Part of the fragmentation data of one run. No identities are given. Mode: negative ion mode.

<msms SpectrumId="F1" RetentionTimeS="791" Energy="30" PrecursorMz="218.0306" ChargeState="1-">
<mz_values>218.031 87.005 173.024 172.028 86.008 200.019 70.884 145.028 144.031 201.016 131.012</mz_values>
<intensity_values>999 66 39 37 26 21 13 10 9 7 6</intensity_values>
</msms>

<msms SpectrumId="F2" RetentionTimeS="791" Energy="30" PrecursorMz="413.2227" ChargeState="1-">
<mz_values>352.989 288.991 372.993 312.989 332.997 392.990 324.994 244.983 374.240 306.980 309.000 268.985 249.018 116.127 371.807 264.988 272.996 207.061 213.200 91.064 225.016</mz_values>
<intensity_values>999 893 798 778 757 731 416 390 375 360 353 326 310 281 264 261 259 258 253 251 250</intensity_values>
</msms>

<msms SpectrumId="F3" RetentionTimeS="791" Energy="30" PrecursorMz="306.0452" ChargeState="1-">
<mz_values>175.019 174.022 288.034 266.987 287.040 289.033 131.013 262.039 173.027 130.015 69.904 244.029 264.991 263.035 244.983 261.040 216.987 218.031 243.031 226.992 246.999 128.996 284.998 238.992 220.983 181.006 240.988 170.986 201.013 144.031 197.003 216.772 153.917 193.031 57.082 160.012</mz_values>
<intensity_values>999 955 650 303 280 250 243 241 136 126 123 116 101 87 84 65 64 53 51 50 45 37 36 36 30 30 29 25 24 23 23 23 21 21 21 21</intensity_values>
</msms>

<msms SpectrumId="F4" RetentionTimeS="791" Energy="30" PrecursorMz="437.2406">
<mz_values>61.987 272.996 293.002 313.010 266.988 336.992 376.981 332.979 356.986 416.995 290.982 268.985 304.984 288.987 286.993 310.069 216.990 98.867 169.089 316.987 132.877 72.951</mz_values>
<intensity_values>999 334 281 98 90 68 45 43 41 38 34 32 30 30 29 28 26 25 24 23 23 21</intensity_values>
</msms>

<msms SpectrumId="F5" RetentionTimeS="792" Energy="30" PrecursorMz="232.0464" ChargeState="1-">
<mz_values>232.047 87.005 102.004 101.021 189.103 86.008 99.924 192.990 187.043 204.988 210.999 212.996 103.000 214.035 115.919 116.995 100.025 188.022 169.010 72.105 50.036</mz_values>
<intensity_values>999 54 47 41 39 24 24 20 20 17 17 16 16 15 15 12 11 11 10 10 8</intensity_values>
</msms>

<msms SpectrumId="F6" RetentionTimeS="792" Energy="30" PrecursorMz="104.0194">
<mz_values>70.054 53.841 90.244 71.023 75.008</mz_values>
<intensity_values>999 245 171 156 154</intensity_values>
</msms>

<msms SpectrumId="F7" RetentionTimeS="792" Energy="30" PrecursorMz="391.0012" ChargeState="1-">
<mz_values>266.988 286.993 350.988 330.983 370.992 216.990 264.988 302.989 290.987 307.000 362.212 244.983 210.127 310.972 112.984 329.986 68.994</mz_values>
<intensity_values>999 579 237 225 174 113 92 89 86 76 65 59 59 56 52 49 42</intensity_values>
</msms>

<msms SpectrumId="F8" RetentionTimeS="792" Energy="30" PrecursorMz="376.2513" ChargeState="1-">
<mz_values>375.251 376.253</mz_values>
<intensity_values>999 229</intensity_values>
</msms>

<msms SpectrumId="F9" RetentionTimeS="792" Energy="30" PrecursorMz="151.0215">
<mz_values>105.016 131.012 104.020 130.017 151.019 142.164 53.042</mz_values>
<intensity_values>999 482 215 100 94 80 62</intensity_values>
</msms>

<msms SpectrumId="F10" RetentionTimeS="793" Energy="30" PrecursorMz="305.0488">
<mz_values>174.022 287.039 288.034 175.019 173.027 264.988 244.983 130.017 284.998 262.039 131.012 261.043 286.041 243.031 216.988 244.026 220.983 224.997 181.008 218.031 129.020 154.992 256.983 265.994 219.005 172.032 145.028 178.993 236.993 108.990 260.042 201.013 242.035</mz_values>
<intensity_values>999 548 469 461 354 237 218 159 146 142 135 131 122 89 85 82 66 39 37 34 32 30 28 26 26 26 25 24 23 22 21 21 21</intensity_values>
</msms>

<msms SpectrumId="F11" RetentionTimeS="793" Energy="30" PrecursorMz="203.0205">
<mz_values>158.011 157.015 130.015 129.020 182.988 174.024</mz_values>
<intensity_values>999 347 210 76 28 22</intensity_values>
</msms>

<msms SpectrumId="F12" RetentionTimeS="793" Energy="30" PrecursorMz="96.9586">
<mz_values>96.958 78.957 70.124 79.956 93.326 59.318</mz_values>
<intensity_values>999 723 69 67 16 15</intensity_values>
</msms>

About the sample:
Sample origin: Homo sapiens
MS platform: Agilent 6545 QTOF
This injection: strain: MDA-MB-231; material: breast cancer cells; extract: 80% methanol; genotype: control (empty vector); chromatography: Reversed phase; Agilent InfityLab Poroshell 120 SB-C18 (100 x 2.1mm, 2.7um)
Dataset: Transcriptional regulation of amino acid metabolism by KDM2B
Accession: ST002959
